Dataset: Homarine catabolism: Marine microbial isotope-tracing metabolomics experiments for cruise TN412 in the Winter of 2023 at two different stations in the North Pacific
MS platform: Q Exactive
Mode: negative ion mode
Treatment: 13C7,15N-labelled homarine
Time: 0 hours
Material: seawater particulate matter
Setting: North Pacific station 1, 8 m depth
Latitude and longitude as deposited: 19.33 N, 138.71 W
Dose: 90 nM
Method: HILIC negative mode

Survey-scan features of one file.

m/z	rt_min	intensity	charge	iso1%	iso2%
139.975	4.01	3.1e4	-	-	-
172.957	4.02	3.8e4	-	-	-
214.080	4.04	1.7e5	-	-	-
212.017	4.04	5.0e4	-	-	-
61.004	4.04	4.8e4	-	-	-
212.876	4.05	4.5e4	-	-	-
283.630	4.07	3.5e4	-	-	-
136.990	4.10	5.6e4	-	-	-
312.012	4.11	4.2e4	-	-	-
250.036	4.11	2.6e4	-	-	-
214.081	4.13	1.4e5	-	-	-
215.010	4.13	4.0e4	-	-	-
244.906	4.16	3.9e4	-	-	-
357.062	4.16	2.8e4	-	-	-
61.027	4.19	7.6e4	-	-	-
184.007	4.19	4.7e4	-	-	-
91.029	4.21	3.8e4	-	-	-
227.202	4.24	2.9e4	-	-	-
114.935	4.27	7.4e4	-	-	-
90.970	4.27	2.6e4	-	-	-
294.904	4.28	4.6e4	-	-	-
212.132	4.28	4.6e4	-	-	-
222.970	4.28	2.9e4	-	-	-
166.957	4.30	4.8e4	-	-	-
173.045	4.30	4.3e4	-	-	-
311.169	4.30	4.2e4	-	-	-
123.952	4.30	2.8e4	-	-	-
137.035	4.31	1.4e5	-	-	-
172.957	4.31	3.9e4	-	-	-
84.950	4.31	3.1e4	-	-	-
250.037	4.31	2.9e4	-	-	-
93.045	4.34	8.0e4	-	-	-
71.013	4.34	3.4e4	-	-	-
152.035	4.34	2.3e4	-	-	-
101.060	4.36	1.7e5	-	-	-
148.112	4.36	4.2e4	-	-	-
101.023	4.37	2.9e4	-	-	-
219.175	4.37	2.8e4	-	-	-
78.918	4.37	2.6e4	-	-	-
107.049	4.42	4.2e4	-	-	-
